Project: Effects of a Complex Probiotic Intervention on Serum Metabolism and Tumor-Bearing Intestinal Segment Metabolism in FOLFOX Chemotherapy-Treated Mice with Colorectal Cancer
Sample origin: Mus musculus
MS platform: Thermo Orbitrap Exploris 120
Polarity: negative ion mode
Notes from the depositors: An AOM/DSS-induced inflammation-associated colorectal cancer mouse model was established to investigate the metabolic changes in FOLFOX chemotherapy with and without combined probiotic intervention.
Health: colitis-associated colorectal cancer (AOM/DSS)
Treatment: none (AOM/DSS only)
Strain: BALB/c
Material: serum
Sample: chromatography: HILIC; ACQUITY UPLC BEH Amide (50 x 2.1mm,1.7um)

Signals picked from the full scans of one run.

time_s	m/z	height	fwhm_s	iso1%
186	118.992	1.8e4	6	-
186	631.744	1.6e4	3	-
187	162.939	5.6e5	8	-
187	116.035	4.2e5	5	5
187	236.860	1.4e5	6	-
187	296.098	8.1e4	4	-
187	103.003	4.9e4	12	-
187	591.808	4.5e4	10	-
187	216.987	4.5e4	5	-
187	493.830	4.2e4	6	-
187	133.014	4.1e4	12	-
187	628.824	3.1e4	6	-
187	353.843	3.0e4	5	-
187	514.817	2.7e4	5	-
187	710.771	2.0e4	6	-
187	549.797	1.8e4	5	-
187	476.880	1.7e4	7	-
188	196.072	3.0e5	2	-
188	474.882	6.8e4	12	-
188	572.858	6.1e4	12	-
188	376.905	6.0e4	15	-
188	278.928	5.0e4	12	-
188	164.938	4.9e4	6	-
188	432.871	4.2e4	8	-
188	217.029	3.9e4	8	-
188	530.848	3.7e4	6	-
188	252.062	3.5e4	7	-
188	395.853	3.4e4	7	-
188	416.840	3.3e4	6	-
188	575.834	3.1e4	7	-
188	318.863	2.8e4	9	-
188	612.794	2.5e4	5	-
188	424.125	2.3e4	6	-
188	451.820	2.2e4	6	-
188	266.089	2.1e4	7	-
188	398.123	2.1e4	7	-
188	314.064	2.0e4	7	-
188	173.944	1.9e4	8	-
188	220.887	1.8e4	10	-
188	673.810	1.7e4	6	-
189	334.895	5.0e4	10	-
189	495.268	2.8e4	4	-
189	477.857	2.4e4	8	-
189	240.035	2.3e4	5	-
189	574.860	1.9e4	7	-
189	612.851	1.7e4	6	-
189	533.823	1.7e4	6	-
190	242.051	4.3e5	8	7
190	325.088	4.1e4	8	-
190	632.871	2.3e4	10	-
190	163.061	2.1e4	8	-
190	341.083	2.6e5	7	12
190	88.040	1.6e5	3	-
190	173.056	1.5e5	4	-
190	253.056	4.0e4	7	-
190	413.166	2.5e4	3	-
190	145.061	2.1e4	5	-
190	425.123	1.9e4	7	-
191	244.118	7.8e4	2	-
191	556.885	2.9e4	9	-
191	379.880	2.8e4	9	-
191	219.977	2.1e4	7	-
191	559.860	1.9e4	7	-
191	145.014	1.7e4	11	-
192	213.113	4.2e4	2	-
192	236.918	2.7e4	10	-
192	243.123	2.4e4	3	-
192	416.898	2.0e4	7	-
192	514.874	1.9e4	7	-
192	278.000	1.8e4	7	-
193	199.097	1.1e5	3	-
193	458.908	3.1e4	7	-
193	170.057	2.9e4	6	-
194	616.897	2.0e4	6	-
194	452.949	1.8e4	6	-
194	324.072	2.2e5	3	-
194	201.113	1.1e5	3	-
195	540.912	2.3e4	6	-
197	103.040	3.0e5	3	-
197	82.003	4.9e5	8	-
198	373.009	1.8e6	7	-
198	127.001	1.5e6	8	-
198	592.026	1.5e6	7	24
198	741.003	1.4e6	6	-
198	537.014	1.4e6	7	-
198	567.004	9.1e5	7	-
198	1173.976	8.6e5	5	-
198	485.001	7.6e5	7	-
198	171.027	7.4e5	9	-
198	649.007	7.4e5	6	-
198	291.006	7.4e5	7	-
199	455.012	1.7e6	7	-
199	619.017	1.3e6	5	-
199	401.040	6.1e5	4	-
199	429.021	5.2e5	9	-
199	1184.334	5.1e5	4	-
199	96.757	4.8e5	5	-
199	417.036	4.7e5	6	-
199	76.256	3.3e5	5	-
199	97.672	1.5e6	4	-
199	70.449	1.5e6	5	-
199	82.111	1.4e6	6	-
199	79.560	1.2e6	3	-
199	106.783	1.1e6	3	-
199	100.334	1.0e6	4	-
199	1105.704	1.0e6	3	-
199	1152.718	8.0e5	3	-
199	1133.041	7.9e5	3	-
199	1160.707	7.6e5	3	-
199	826.013	7.0e5	3	-
199	99.003	6.7e5	4	-
199	88.671	6.6e5	3	-
199	115.894	6.3e5	3	-
199	89.891	6.0e5	3	-
199	97.783	5.6e5	3	-
199	867.015	5.6e5	3	-
199	118.557	5.5e5	4	-
199	85.335	5.4e5	3	-
199	968.967	5.4e5	5	-
199	103.558	5.3e5	3	-
199	565.046	4.9e5	3	-
199	108.114	4.7e5	3	-
199	112.670	4.5e5	3	-
199	137.759	4.4e5	4	-
199	102.227	4.4e5	3	-
199	70.560	3.9e5	3	-
199	444.983	2.6e5	5	-
199	73.111	2.4e5	5	-
200	91.222	1.2e6	5	-
200	701.020	1.0e6	5	-
200	1173.476	8.3e5	5	-
200	94.447	6.4e5	3	-
200	86.667	4.6e5	4	-
200	104.890	3.8e5	3	-
200	155.032	3.6e5	8	-
201	673.025	1.6e6	6	39
201	1132.471	1.0e6	5	-
201	402.998	5.6e5	8	-
201	77.555	5.1e5	5	-
201	483.043	4.7e5	5	-
201	83.442	3.4e5	5	-
201	554.011	3.2e5	5	-
201	927.464	1.9e6	3	99
201	1131.969	1.7e6	5	32
201	72.999	1.5e6	7	-
201	1143.951	1.5e6	3	-
201	1061.948	1.4e6	6	-
201	1102.949	1.3e6	3	-
201	968.465	1.2e6	3	-
201	575.493	1.2e6	7	-
201	1050.469	1.2e6	5	77
201	1009.468	1.1e6	5	152
201	533.990	1.0e6	7	-
201	1184.951	1.0e6	4	-
201	942.994	8.0e5	7	-
201	730.474	3.6e5	4	-
201	337.235	3.4e5	4	-
202	729.973	1.8e6	3	-
202	938.943	1.8e6	4	57
202	1020.946	1.8e6	3	-
202	886.463	1.7e6	3	-
202	594.987	1.7e6	4	45
202	628.475	1.7e6	4	39
202	897.942	1.6e6	3	-
202	979.945	1.6e6	3	59
202	856.941	1.5e6	3	-
202	845.462	1.4e6	3	102
202	763.460	1.3e6	3	80
202	1114.929	1.3e6	3	-
202	676.990	1.2e6	3	-
202	991.926	1.2e6	3	-
202	884.953	1.2e6	4	-
202	770.974	1.1e6	3	56
202	804.461	1.1e6	7	60
202	966.955	9.4e5	3	-
202	1021.449	9.3e5	3	-
202	898.444	7.8e5	3	-
202	811.976	7.4e5	3	-
202	1048.959	6.6e5	3	-
202	553.985	6.6e5	4	-
202	823.957	5.8e5	3	-
202	553.010	3.2e5	7	-
202	512.985	2.3e5	4	-
203	688.970	1.8e6	3	44
203	580.057	1.8e6	3	-
203	662.060	1.7e6	2	-
203	647.969	1.5e6	4	-
203	950.924	1.3e6	4	31
203	606.968	1.2e6	4	-
203	815.940	1.2e6	4	38
203	639.954	1.2e6	5	-
203	1032.927	1.1e6	3	-
203	722.458	1.1e6	3	-
203	545.970	1.1e6	5	-
203	389.999	9.1e5	3	-
203	782.953	8.5e5	3	-
203	741.953	8.2e5	5	-
203	587.474	7.4e5	4	44
203	472.002	7.1e5	3	-
203	1044.905	6.3e5	2	-
203	1033.429	6.0e5	3	-
203	1085.909	6.0e5	3	-
203	816.441	5.3e5	3	85
203	992.427	5.2e5	3	-
203	648.471	4.2e5	5	-
203	1003.909	4.1e5	3	-
203	835.936	4.0e5	4	-
203	734.439	2.7e5	3	-
203	532.981	1.8e6	7	-
203	252.045	1.2e6	2	-
203	141.027	1.1e6	9	-
203	868.921	9.2e5	4	-
203	565.967	8.2e5	4	-
203	700.952	7.7e5	5	-
203	733.937	7.6e5	3	-
203	774.938	7.6e5	4	75
203	802.951	7.3e5	5	-
203	659.949	6.9e5	4	-
203	604.015	6.2e5	7	-
203	692.936	5.4e5	4	-
203	786.919	4.9e5	5	-
203	374.041	4.9e5	2	-
203	456.044	4.4e5	3	-
203	827.921	4.2e5	4	22
203	720.948	3.8e5	6	-
203	753.933	3.7e5	3	-
203	557.951	3.6e5	5	-
203	522.015	3.3e5	3	-
203	974.884	2.2e5	3	-
203	113.024	2.1e5	3	-
204	540.076	1.7e6	3	-
204	294.067	1.1e6	3	-
204	646.039	1.1e6	3	-
204	598.953	1.1e6	6	-
204	728.043	1.0e6	2	-
204	622.078	9.7e5	3	-
204	704.081	7.9e5	3	-
204	119.016	5.5e5	3	-
204	810.045	4.8e5	2	-
204	618.949	3.7e5	5	-
204	73.029	2.6e5	6	-
204	253.216	2.5e5	16	-
204	892.884	2.1e5	4	-
204	263.096	2.0e5	3	-
204	654.468	1.9e5	2	-
204	130.062	1.4e6	3	-
204	480.055	9.9e5	3	-
204	398.052	8.1e5	3	-
204	234.046	8.0e5	3	-
204	316.049	7.6e5	3	-
204	562.058	6.9e5	3	-
204	564.037	6.7e5	3	-
204	152.043	5.1e5	3	-
204	101.024	4.9e5	15	-
204	504.969	2.9e5	4	-
204	112.051	2.1e5	7	-
204	524.966	2.0e5	4	-
205	89.024	1.7e6	5	-
205	450.978	1.4e6	7	14
205	172.957	1.2e6	3	-
205	368.975	1.0e6	7	-
205	638.945	3.8e5	5	-
205	704.916	3.7e5	6	-
205	196.993	3.6e5	3	-
205	712.931	2.9e5	3	-
205	671.931	2.6e5	4	-
205	745.918	2.6e5	5	-
205	94.980	2.4e5	2	-
205	610.933	2.0e5	6	-
205	173.957	1.6e5	3	-
205	765.916	1.5e5	3	-
205	75.008	1.5e5	2	-
205	724.914	1.4e5	5	-
205	182.031	1.3e5	4	-
205	232.978	1.2e5	2	-
205	283.028	9.6e4	3	-
205	124.040	8.9e4	10	-
205	957.847	7.3e4	3	-
206	101.980	2.3e5	6	-
206	663.915	2.1e5	5	-
206	556.942	1.9e5	6	-
206	810.881	1.8e5	6	-
206	112.985	1.7e5	4	-
206	569.932	1.4e5	7	-
206	757.899	1.4e5	5	-
206	652.437	1.4e5	3	-
206	716.897	1.3e5	5	-
206	630.930	1.3e5	6	-
206	826.912	1.3e5	5	-
206	191.019	1.3e5	3	-
206	675.896	1.3e5	5	-
206	536.946	1.2e5	7	-
206	115.003	9.7e4	3	-
206	736.894	9.5e4	5	-
206	116.928	9.0e4	7	-
206	875.843	8.1e4	5	-
206	516.950	5.0e5	7	12
206	280.235	4.4e5	16	-
206	204.970	3.8e5	6	-
206	622.914	2.8e5	7	-
206	156.990	2.5e5	15	-
206	327.232	1.7e5	26	-
206	302.121	1.4e5	3	-
206	589.928	1.3e5	6	-
206	194.905	1.3e5	17	-
206	728.878	1.2e5	7	-
206	581.912	1.0e5	5	-
206	642.910	1.0e5	7	-
206	593.893	9.8e4	3	-
206	528.931	9.5e4	6	-
206	683.911	8.9e4	8	-
206	662.907	8.8e4	7	-
206	646.875	8.2e4	6	-
206	125.899	7.6e4	8	-
206	695.893	7.3e4	7	-
206	822.861	7.1e4	6	-
206	580.903	6.9e4	6	-
206	601.908	6.8e4	6	-
206	654.891	6.4e4	6	-
206	781.861	6.3e4	7	-
206	269.211	5.7e4	10	-
206	664.417	5.0e4	6	-
206	507.925	4.6e4	4	-
207	220.118	8.6e5	3	-
207	286.973	5.9e5	6	-
207	434.947	3.8e5	5	-
207	146.082	3.8e5	3	-
207	352.944	2.5e5	6	-
207	201.025	2.1e5	15	-
207	123.902	1.6e5	9	-
207	540.911	1.5e5	4	-
207	130.087	1.5e5	11	-
207	183.027	1.5e5	3	-
207	474.940	1.2e5	5	-
207	310.934	8.9e4	4	-
207	916.844	7.2e4	5	-
207	100.985	7.1e4	8	-
207	858.803	6.8e4	4	-
207	305.248	6.5e4	11	-
207	218.006	5.8e4	11	-
207	850.873	5.7e4	3	-
207	344.957	5.0e4	19	-
207	613.890	4.9e4	3	-
207	102.056	4.8e4	7	-
207	883.861	4.5e4	4	-
207	666.872	4.4e4	5	-
207	134.865	4.4e4	3	-
207	188.939	4.3e4	5	-
207	228.931	4.1e4	4	-
207	846.824	4.0e4	5	-
207	813.839	4.0e4	6	-
207	495.944	3.8e4	3	-
207	331.958	3.0e4	6	-
208	270.941	1.5e5	6	-
208	392.937	1.0e5	5	-
208	262.954	5.5e4	6	-
208	707.873	5.0e4	4	-
208	793.840	4.9e4	6	-
208	376.905	4.1e4	4	-
208	126.905	4.1e4	9	-
208	752.839	3.8e4	5	-
208	805.820	3.8e4	3	-
208	748.874	7.4e4	6	-
208	887.825	7.0e4	5	-
208	801.858	5.8e4	3	-
208	684.413	4.4e4	6	-
208	235.973	3.4e4	11	-
208	746.915	2.6e4	8	-
208	759.388	2.5e4	7	-
208	1001.804	2.3e4	5	-
209	216.087	1.1e5	3	-
209	164.977	5.1e4	5	-
209	981.808	5.0e4	6	-
209	384.950	2.9e4	13	-
209	676.398	2.8e4	6	-
209	653.422	2.8e4	9	-
209	747.406	2.8e4	7	-
209	623.918	2.6e4	6	-
209	145.970	2.1e4	7	-
209	202.026	2.0e4	9	-
210	277.216	8.6e4	24	-
210	321.146	3.3e4	9	-
210	127.897	2.3e4	8	-
210	255.250	2.0e4	13	-
211	286.059	6.5e5	3	-
211	239.076	2.1e5	3	-
211	267.232	4.9e4	26	-
211	173.093	7.4e4	4	-
211	281.240	4.5e4	10	-
211	146.957	4.3e4	3	-
211	255.215	2.0e4	8	-
211	691.900	2.0e4	7	-
212	249.996	4.3e5	3	-
212	121.029	3.9e5	4	7
212	341.108	2.4e5	3	-
212	630.901	2.6e4	10	-
212	585.936	2.1e4	9	-
212	712.903	2.1e4	10	-
212	259.129	1.7e4	6	-
212	650.898	1.7e4	8	-
